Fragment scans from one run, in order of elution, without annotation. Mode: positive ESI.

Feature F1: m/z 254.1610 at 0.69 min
#peak_mz INTENSITY
56.962 130
109.065 122
123.040 135
124.070 111
151.035 132
157.087 124
172.036 119
183.031 127
185.912 114
189.044 130
194.125 332
194.149 145
195.110 1000
196.114 218
200.141 114
212.081 148
220.084 119
222.901 130
234.959 111
235.084 142
252.166 117
254.159 562

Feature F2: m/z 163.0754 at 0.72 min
#peak_mz INTENSITY
53.957 88
93.088 119
98.972 79
103.053 576
103.075 181
105.034 113
113.957 124
118.063 124
120.081 1000
158.008 88
161.095 130

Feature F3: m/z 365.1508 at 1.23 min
#peak_mz INTENSITY
101.952 595
149.016 562
151.016 483
154.192 495
163.077 528
167.076 461
169.063 540
170.070 506
182.010 573
183.102 1000
188.074 472
206.055 551
207.102 551
209.086 618
226.984 495
237.125 495
257.035 517
261.042 573
284.073 629
301.154 585
363.203 685
363.276 595

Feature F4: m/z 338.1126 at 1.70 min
#peak_mz INTENSITY
117.067 394
138.076 558
152.105 490
159.820 385
161.087 385
162.968 423
165.094 394
170.995 433
181.089 625
183.097 712
196.044 529
197.081 404
206.026 433
206.092 1000
207.098 490
224.055 394
225.119 394
238.054 461
239.071 500
244.130 461
319.131 414
338.109 586

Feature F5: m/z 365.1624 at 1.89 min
#peak_mz INTENSITY
73.875 465
156.072 424
158.829 434
167.073 505
167.106 505
177.089 424
181.078 778
195.056 485
205.082 1000
215.095 485
223.098 434
241.030 515
246.985 505
251.067 444
279.138 535
283.105 586
283.149 454
293.174 515
296.736 424
304.198 515
347.189 434
349.138 515

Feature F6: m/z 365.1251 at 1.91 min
#peak_mz INTENSITY
100.051 820
140.050 967
150.045 754
153.073 934
172.830 738
173.121 803
180.928 820
181.062 1000
183.105 852
192.027 934
205.093 803
221.976 787
222.012 705
262.039 705
269.084 754
270.080 721
276.129 787
279.115 803
281.118 738
285.073 754
299.197 902
305.073 836

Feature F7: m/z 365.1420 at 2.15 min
#peak_mz INTENSITY
110.072 656
127.063 592
162.988 452
163.039 506
164.918 452
167.073 441
177.065 452
186.081 506
195.105 473
206.086 473
206.921 473
221.073 495
223.094 828
243.106 570
283.149 581
299.138 463
304.885 463
317.240 656
346.151 527
353.175 559
363.151 452
363.182 1000

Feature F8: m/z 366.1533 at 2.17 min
#peak_mz INTENSITY
98.974 774
116.075 726
168.074 710
181.056 855
181.075 710
197.156 790
205.089 790
207.055 1000
230.093 613
236.110 742
243.104 822
244.100 629
247.122 661
251.058 1000
251.096 887
263.090 693
283.122 887
293.133 661
304.042 806
316.957 887
329.018 693
341.304 742

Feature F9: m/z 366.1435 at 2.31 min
#peak_mz INTENSITY
163.034 758
169.125 810
184.071 845
185.078 862
191.073 879
205.114 793
221.227 776
224.049 982
232.119 776
232.145 741
235.136 758
236.878 965
238.116 724
249.149 793
265.057 913
269.035 931
273.114 948
283.149 845
332.127 1000
348.197 1000
351.116 827
351.186 827

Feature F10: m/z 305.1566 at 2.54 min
#peak_mz INTENSITY
94.039 270
95.045 102
95.082 104
122.036 1000
122.056 331
123.040 217
137.059 804
138.064 147
139.071 100
150.008 112
153.071 233
168.947 106
169.072 123
170.067 143
173.053 106
181.067 241
188.080 119
197.059 164
199.028 108
213.092 135
221.065 106
305.157 288

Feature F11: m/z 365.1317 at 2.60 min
#peak_mz INTENSITY
139.047 115
147.059 120
153.057 152
155.076 131
167.071 662
169.119 105
170.042 115
181.049 166
189.131 122
191.067 107
197.123 109
207.076 111
217.986 122
223.092 122
225.041 120
230.078 107
236.110 105
261.062 131
305.184 111
319.145 113
333.073 122
365.133 1000

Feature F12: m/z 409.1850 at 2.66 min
#peak_mz INTENSITY
83.915 163
119.048 172
136.078 178
144.096 157
149.094 151
151.036 154
153.052 178
167.066 154
174.095 182
182.077 157
189.090 178
208.793 157
211.150 151
223.094 277
226.027 151
226.108 157
235.094 148
260.156 166
268.084 292
278.163 222
394.100 154
409.181 1000

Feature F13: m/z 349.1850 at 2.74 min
#peak_mz INTENSITY
93.040 137
95.011 181
110.037 178
111.043 213
121.029 137
125.061 693
136.085 142
139.039 407
141.050 135
153.054 1000
154.061 490
157.042 222
170.056 190
171.123 142
181.064 146
185.081 540
217.074 140
223.076 190
229.101 220
233.098 144
244.131 140
349.181 673

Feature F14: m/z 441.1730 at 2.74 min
#peak_mz INTENSITY
113.021 86
121.025 65
150.113 70
153.091 110
157.135 70
163.090 77
185.043 156
189.088 106
189.895 66
202.041 105
204.074 83
225.054 70
235.134 72
238.070 65
241.140 189
250.142 65
251.119 83
252.122 114
255.127 75
265.045 66
414.729 68
441.175 1000

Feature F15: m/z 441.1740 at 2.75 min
#peak_mz INTENSITY
47.074 84
58.089 92
95.082 86
120.070 89
124.967 83
126.051 116
147.082 89
163.075 92
165.079 113
181.063 140
182.058 117
191.105 87
199.072 96
199.113 131
204.080 176
209.075 105
209.095 84
218.097 84
241.143 130
242.144 107
244.134 151
441.173 1000

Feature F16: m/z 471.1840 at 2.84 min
#peak_mz INTENSITY
147.047 133
157.049 149
181.049 239
184.079 89
185.041 186
192.102 100
195.095 92
203.052 110
219.096 91
234.088 354
237.108 92
243.085 89
246.139 135
262.131 92
281.136 133
283.108 119
283.151 412
441.174 207
457.870 102
468.189 153
469.164 120
471.183 1000

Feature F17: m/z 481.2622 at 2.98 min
#peak_mz INTENSITY
137.059 208
149.056 39
175.042 26
181.065 26
187.075 31
193.063 32
194.071 41
209.093 39
221.058 43
224.084 36
239.128 27
250.060 29
264.077 27
265.087 78
265.145 36
267.103 26
267.156 73
268.102 31
269.125 28
285.108 28
297.110 54
481.263 1000

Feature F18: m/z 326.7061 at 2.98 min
#peak_mz INTENSITY
123.045 247
130.048 219
133.064 217
133.098 249
147.044 203
147.077 538
169.135 630
173.060 245
175.039 871
177.056 330
183.148 328
185.168 497
186.167 203
189.057 226
197.129 326
213.162 302
214.156 213
227.104 300
244.131 1000
245.136 314
310.214 289
325.164 416

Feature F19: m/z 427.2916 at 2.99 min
#peak_mz INTENSITY
104.108 193
125.000 522
125.092 125
128.043 114
145.060 107
166.069 118
169.129 158
181.089 154
183.936 107
184.075 1000
185.088 108
185.170 160
187.040 151
189.093 230
205.092 110
209.069 167
215.138 325
241.114 110
245.077 114
249.109 107
267.158 206
284.133 177

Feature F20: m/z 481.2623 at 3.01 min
#peak_mz INTENSITY
103.051 94
119.048 132
122.037 123
137.061 551
163.077 96
166.075 126
211.071 98
222.064 171
223.071 103
225.105 108
237.087 215
251.126 103
265.079 232
267.102 117
267.155 256
268.167 113
271.088 158
283.153 123
285.117 115
297.113 202
298.111 166
481.261 1000

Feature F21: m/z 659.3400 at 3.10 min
#peak_mz INTENSITY
143.117 133
167.076 147
171.115 140
173.060 107
181.049 124
217.134 270
217.160 152
219.107 110
225.095 231
240.131 107
245.112 1000
246.170 130
251.138 126
268.166 145
299.142 126
325.200 109
341.193 142
347.156 145
489.234 158
490.246 279
556.279 156
657.360 380

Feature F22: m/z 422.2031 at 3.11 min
#peak_mz INTENSITY
123.041 109
124.878 69
129.073 78
148.065 67
159.007 80
160.058 115
167.069 193
173.068 166
174.075 256
174.105 78
181.048 104
188.052 118
189.064 235
190.067 154
197.085 72
209.106 92
227.122 71
234.076 84
247.182 81
265.116 102
290.161 1000
291.163 132

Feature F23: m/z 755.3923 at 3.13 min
#peak_mz INTENSITY
157.063 200
167.081 265
175.072 124
184.108 246
195.078 158
203.069 128
211.139 145
212.104 341
229.155 1000
230.153 152
299.126 132
309.142 191
341.202 120
343.198 123
351.207 155
377.216 128
411.211 124
413.199 153
440.251 407
450.133 123
472.239 123
527.250 147

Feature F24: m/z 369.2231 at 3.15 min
#peak_mz INTENSITY
120.056 157
121.064 101
131.052 44
136.050 125
148.050 834
149.058 253
150.061 56
162.062 72
174.066 79
175.076 92
176.081 88
218.129 1000
219.129 145
221.065 53
236.139 622
237.144 121
253.126 45
294.097 47
350.199 67
351.219 84
367.208 208
369.224 327

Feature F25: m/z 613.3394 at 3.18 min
#peak_mz INTENSITY
100.049 32
137.072 52
163.038 41
181.047 208
219.144 28
267.160 67
268.162 41
269.165 28
326.192 39
351.138 32
351.173 56
351.219 44
352.177 39
353.186 43
354.193 32
365.133 33
367.184 60
368.207 36
369.117 39
369.222 77
569.312 30
613.339 1000

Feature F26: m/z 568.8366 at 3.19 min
#peak_mz INTENSITY
129.103 117
133.061 240
198.123 105
205.050 99
213.087 200
226.118 358
230.113 1000
231.115 131
267.155 694
268.155 199
307.152 279
308.146 126
311.171 182
313.160 103
323.147 292
325.199 145
326.164 116
339.202 204
440.254 142
453.268 103
468.242 242
567.306 176

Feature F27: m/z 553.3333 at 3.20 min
#peak_mz INTENSITY
93.046 159
161.056 195
165.051 186
175.081 146
177.093 208
181.051 1000
193.088 208
200.141 507
209.118 144
220.043 144
229.155 852
230.154 220
267.157 850
268.162 155
293.143 150
307.150 359
308.156 251
309.170 229
325.203 144
325.211 164
326.206 953
333.160 148

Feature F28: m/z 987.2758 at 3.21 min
#peak_mz INTENSITY
141.007 28
162.027 47
171.042 29
172.138 28
181.048 108
211.141 29
260.153 63
296.123 27
349.085 32
397.149 36
413.153 28
455.682 27
487.219 47
489.141 63
505.128 1000
505.197 56
506.134 320
507.135 68
508.137 35
533.152 39
535.153 50
697.343 31

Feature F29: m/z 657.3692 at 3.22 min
#peak_mz INTENSITY
137.059 81
151.040 36
152.045 32
153.055 50
162.068 42
181.052 96
182.051 38
199.059 41
212.073 32
227.067 34
263.129 40
267.065 35
271.096 52
283.091 32
330.205 33
357.101 33
369.222 40
370.227 70
413.203 36
463.256 41
595.319 36
657.369 1000

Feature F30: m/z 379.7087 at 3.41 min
#peak_mz INTENSITY
120.082 262
137.057 281
141.105 231
161.057 408
167.069 234
171.107 304
183.111 221
191.071 205
217.133 803
225.108 229
227.101 299
229.111 312
245.130 317
246.126 195
248.138 1000
249.144 545
268.157 333
269.169 283
323.142 249
326.173 260
344.184 200
363.163 195

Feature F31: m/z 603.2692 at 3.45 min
#peak_mz INTENSITY
138.057 162
151.035 283
179.079 162
181.042 171
181.099 178
183.119 274
207.060 171
209.049 625
227.059 1000
245.073 403
267.163 178
319.153 262
323.152 178
323.182 199
325.200 171
353.237 173
397.144 267
415.164 347
415.232 183
416.159 215
418.165 187
433.196 169

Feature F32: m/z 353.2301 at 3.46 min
#peak_mz INTENSITY
95.050 115
114.978 127
122.043 127
131.003 118
131.048 118
131.089 115
161.090 120
166.090 122
181.048 118
192.990 113
223.130 127
227.066 122
237.109 120
238.057 172
251.120 174
265.167 136
305.733 122
307.160 134
335.217 208
351.178 781
351.215 290
353.231 1000

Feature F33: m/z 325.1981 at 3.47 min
#peak_mz INTENSITY
107.084 78
110.970 128
115.057 74
117.071 86
123.078 80
127.041 75
128.067 82
146.071 82
147.083 126
150.057 91
151.823 74
153.053 78
170.003 74
181.099 85
185.104 80
207.095 74
210.056 91
225.023 77
227.037 74
309.916 80
323.180 172
325.197 1000

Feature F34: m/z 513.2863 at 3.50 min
#peak_mz INTENSITY
120.080 107
126.053 73
167.115 106
171.148 223
181.048 396
182.054 269
195.115 74
199.145 101
217.133 199
245.114 1000
246.117 151
267.119 83
267.161 167
342.181 385
343.183 73
358.210 81
375.237 78
428.271 79
455.264 303
456.267 109
472.289 107
511.321 80

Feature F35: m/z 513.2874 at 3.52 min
#peak_mz INTENSITY
107.083 237
120.084 181
127.037 274
137.094 264
148.057 227
171.151 305
181.050 750
191.145 434
209.104 185
217.132 270
245.118 1000
246.120 235
263.104 198
333.165 268
335.141 177
335.179 205
342.180 227
359.251 187
455.265 177
456.273 270
511.140 384
511.314 434

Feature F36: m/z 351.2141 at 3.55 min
#peak_mz INTENSITY
70.987 58
113.057 68
127.065 70
137.061 61
149.099 63
166.072 61
167.069 100
167.119 63
169.049 65
173.131 58
185.065 72
189.093 58
191.039 63
193.103 79
194.080 67
200.054 59
294.175 61
333.202 102
334.202 82
336.005 62
349.194 88
351.212 1000

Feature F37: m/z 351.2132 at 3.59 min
#peak_mz INTENSITY
103.069 61
105.083 62
109.062 68
132.079 58
134.051 58
136.970 63
144.036 63
171.099 61
182.093 67
207.135 102
218.994 64
229.174 59
232.112 67
251.128 64
260.987 57
261.193 61
293.167 108
333.205 259
335.186 83
349.159 80
349.210 72
351.213 1000

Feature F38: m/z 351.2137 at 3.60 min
#peak_mz INTENSITY
91.052 71
107.045 69
129.071 75
131.086 69
149.094 74
165.100 69
176.040 116
178.118 78
189.120 77
191.086 77
209.089 73
218.075 71
223.083 69
235.095 141
251.124 94
275.129 75
277.343 71
283.096 71
333.209 220
334.200 85
349.198 79
351.214 1000

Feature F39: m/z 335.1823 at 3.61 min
#peak_mz INTENSITY
86.010 118
109.065 90
109.108 236
122.114 84
131.082 99
137.061 84
139.052 90
145.059 103
149.040 113
151.045 98
165.072 92
167.099 86
179.065 94
180.182 98
182.050 94
183.082 86
211.066 86
211.138 86
221.076 126
250.101 90
333.182 92
335.182 1000

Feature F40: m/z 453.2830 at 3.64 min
#peak_mz INTENSITY
123.045 136
147.097 70
177.055 152
182.061 60
217.097 62
225.113 93
230.126 60
231.255 63
249.155 62
251.126 89
268.165 76
288.159 63
321.098 64
335.178 75
342.108 60
433.272 63
434.226 62
435.264 103
436.270 71
444.078 62
451.265 375
453.281 1000

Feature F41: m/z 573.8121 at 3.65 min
#peak_mz INTENSITY
103.037 108
163.076 107
171.150 308
184.075 222
199.143 296
249.143 153
291.156 156
303.122 130
306.133 114
333.176 122
335.184 144
337.108 106
351.210 122
365.134 151
365.194 108
426.215 316
426.704 115
427.179 111
474.741 1000
475.246 806
475.744 519
570.346 128

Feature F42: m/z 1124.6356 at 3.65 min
#peak_mz INTENSITY
120.080 278
245.129 279
342.180 487
358.210 260
359.209 192
427.273 242
454.222 182
455.265 620
456.268 262
472.234 185
472.290 262
486.269 333
555.332 209
583.322 1000
584.323 277
682.393 263
781.459 691
782.463 253
926.494 902
927.500 848
928.503 218
1124.640 558

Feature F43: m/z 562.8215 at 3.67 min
#peak_mz INTENSITY
171.149 1000
172.155 282
183.113 264
199.109 734
199.142 581
209.090 226
227.103 542
229.117 327
242.151 230
245.128 244
262.140 260
295.150 427
305.134 278
307.188 300
326.174 311
335.181 242
337.104 218
342.181 371
344.184 818
345.186 266
347.184 220
455.264 609

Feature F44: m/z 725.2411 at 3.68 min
#peak_mz INTENSITY
119.085 113
149.092 98
155.067 110
155.085 93
161.094 127
167.106 118
169.086 105
177.089 128
184.074 100
189.126 93
193.118 102
195.099 106
205.045 96
215.140 107
219.135 111
250.179 131
309.076 98
323.177 101
383.138 202
409.235 106
453.280 115
725.237 1000

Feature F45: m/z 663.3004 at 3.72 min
#peak_mz INTENSITY
91.055 248
110.074 239
121.063 1000
133.064 248
137.059 572
139.074 637
145.069 242
157.089 316
163.075 254
167.071 487
175.077 425
181.049 858
191.078 271
191.111 257
283.117 357
301.127 242
331.200 262
335.179 239
337.204 304
351.208 336
383.105 307
660.365 292

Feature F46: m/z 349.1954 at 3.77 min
#peak_mz INTENSITY
63.052 141
105.073 262
111.078 149
125.052 135
148.085 138
153.090 144
158.156 149
172.055 138
196.110 144
200.045 155
201.082 163
207.107 155
220.087 166
239.078 152
240.978 146
246.051 166
249.193 155
292.184 138
298.145 141
333.202 149
333.226 183
349.198 1000

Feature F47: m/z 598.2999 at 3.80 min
#peak_mz INTENSITY
98.983 52
107.050 50
125.000 168
126.001 39
130.996 38
131.047 39
135.041 45
147.076 55
151.042 46
163.114 36
167.070 93
184.073 1000
185.073 103
189.107 38
193.088 37
217.084 38
267.159 36
307.168 37
319.167 37
411.240 36
565.342 46
595.348 171

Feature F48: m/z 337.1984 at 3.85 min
#peak_mz INTENSITY
91.054 116
93.069 158
105.072 118
107.084 112
117.069 112
130.069 118
149.058 132
152.046 118
159.085 105
161.093 105
163.110 105
165.077 112
175.112 107
179.039 123
181.090 140
199.065 105
233.025 105
239.068 132
277.168 107
335.183 274
335.219 121
337.199 1000

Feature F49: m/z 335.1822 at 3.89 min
#peak_mz INTENSITY
95.084 100
139.049 98
143.081 98
147.042 98
147.081 111
148.044 102
151.008 105
158.008 98
160.087 96
162.167 122
167.076 102
167.111 107
168.070 120
199.070 98
217.085 105
219.100 115
235.066 122
248.208 118
260.185 109
287.785 122
333.163 109
335.182 1000

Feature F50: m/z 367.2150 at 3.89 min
#peak_mz INTENSITY
123.037 166
161.024 125
167.105 154
173.094 150
179.111 154
183.095 154
185.124 128
193.087 162
225.113 142
247.131 121
249.144 144
267.158 194
268.164 176
270.109 123
293.133 132
307.152 146
347.183 186
349.200 174
364.215 148
365.134 1000
365.193 923
365.225 510

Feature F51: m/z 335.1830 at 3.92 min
#peak_mz INTENSITY
100.083 96
128.069 123
133.079 98
144.094 113
147.093 98
149.058 102
150.028 115
151.077 98
172.088 159
182.048 102
185.866 96
190.076 115
224.109 123
230.083 106
237.058 98
241.991 102
249.118 108
291.009 100
302.031 117
318.222 100
319.191 104
335.180 1000

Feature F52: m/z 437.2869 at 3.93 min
#peak_mz INTENSITY
107.088 40
131.045 52
131.974 44
151.040 42
165.072 44
181.050 43
209.055 79
213.139 46
221.115 44
223.091 69
262.100 43
262.126 41
311.163 42
319.154 53
323.186 46
326.134 49
377.232 55
419.277 114
420.283 45
435.234 153
435.267 232
437.286 1000

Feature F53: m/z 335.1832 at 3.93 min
#peak_mz INTENSITY
108.068 65
115.055 57
121.068 60
121.103 65
137.063 60
149.060 58
174.072 57
184.041 56
188.011 63
189.057 62
205.120 64
205.826 68
210.070 67
245.125 60
249.145 58
253.069 64
269.217 74
271.100 61
272.155 65
300.705 63
333.165 103
335.183 1000

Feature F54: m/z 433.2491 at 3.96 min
#peak_mz INTENSITY
56.083 216
137.059 281
147.109 225
167.064 258
171.099 272
173.100 251
195.097 293
217.084 258
237.110 219
263.124 299
265.143 198
279.153 258
279.175 213
282.109 228
307.202 225
319.142 279
335.179 228
375.250 275
413.254 332
431.198 353
431.243 311
433.251 1000

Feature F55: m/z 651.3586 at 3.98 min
#peak_mz INTENSITY
87.048 170
107.045 265
123.045 204
138.116 193
141.090 201
161.062 257
175.107 221
187.116 182
189.120 170
262.097 224
263.122 240
267.121 221
335.174 274
335.220 212
379.199 187
379.246 193
392.258 176
401.751 170
406.252 173
435.260 221
537.306 229
651.356 1000

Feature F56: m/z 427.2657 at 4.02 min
#peak_mz INTENSITY
105.077 108
107.080 108
115.055 100
119.084 155
121.042 125
122.059 102
156.064 98
165.059 100
171.096 98
173.131 120
181.045 98
188.132 98
189.087 108
189.115 106
209.079 98
229.062 171
252.121 114
267.161 100
322.907 112
363.205 106
425.218 137
427.262 1000

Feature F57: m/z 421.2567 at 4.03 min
#peak_mz INTENSITY
103.051 104
115.051 106
123.043 196
123.122 116
167.067 124
173.058 153
179.060 120
181.080 108
183.103 104
201.039 187
206.058 112
207.047 104
229.065 189
229.144 130
239.065 104
251.118 118
260.140 110
267.156 159
293.149 116
379.269 108
419.240 631
421.257 1000

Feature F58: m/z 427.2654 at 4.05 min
#peak_mz INTENSITY
95.089 159
109.065 164
111.080 253
125.098 156
147.080 135
157.089 138
173.080 146
174.035 133
175.078 174
177.054 154
188.107 135
193.078 221
194.157 148
219.047 133
225.157 156
227.053 201
236.171 146
251.155 154
275.135 255
343.054 141
425.213 406
427.265 1000

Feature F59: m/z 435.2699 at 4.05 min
#peak_mz INTENSITY
109.099 64
123.046 49
125.091 57
142.126 45
157.097 50
158.065 45
162.063 46
180.072 45
191.031 46
208.106 45
209.915 69
251.157 172
307.197 70
309.083 48
321.164 68
335.181 104
377.228 61
417.258 60
418.263 59
419.277 79
433.228 212
435.269 1000

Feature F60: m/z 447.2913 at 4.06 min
#peak_mz INTENSITY
97.082 81
110.061 85
145.072 89
208.080 86
215.121 95
218.091 106
220.110 89
225.109 79
245.100 83
251.161 252
267.159 102
289.108 81
333.165 137
335.183 450
363.210 82
377.192 128
387.228 86
389.189 102
393.227 118
394.790 85
433.271 108
447.289 1000

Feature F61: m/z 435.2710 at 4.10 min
#peak_mz INTENSITY
109.028 34
123.041 32
133.064 32
151.119 32
161.060 50
181.045 45
188.129 32
209.083 33
226.141 32
241.129 32
249.143 49
251.127 115
261.108 48
335.182 110
341.098 35
377.228 87
417.222 37
417.267 104
419.274 55
433.242 79
433.253 87
435.274 1000

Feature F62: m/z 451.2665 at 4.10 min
#peak_mz INTENSITY
158.116 101
167.067 136
175.083 112
232.133 156
233.109 105
251.123 114
256.102 131
310.178 115
317.179 112
335.182 706
335.223 180
336.184 150
349.195 220
377.191 229
393.218 156
394.233 177
411.886 107
433.261 294
448.292 114
449.250 437
449.281 323
451.268 1000

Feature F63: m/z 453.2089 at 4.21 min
#peak_mz INTENSITY
79.939 127
105.066 150
107.072 123
114.091 134
124.989 165
125.929 147
152.106 185
162.108 138
163.113 170
171.036 174
209.083 163
209.110 121
257.162 127
309.167 138
350.240 125
363.041 125
405.190 150
433.255 150
435.272 150
450.281 150
451.266 761
453.208 1000

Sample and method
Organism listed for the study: Homo sapiens
Acquired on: maXis
Preparation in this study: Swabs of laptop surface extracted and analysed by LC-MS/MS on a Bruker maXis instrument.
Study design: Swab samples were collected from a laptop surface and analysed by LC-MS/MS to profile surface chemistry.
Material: laptop surface swab
Setting: laptop surface
Title: laptop v3
Tags: Laptop
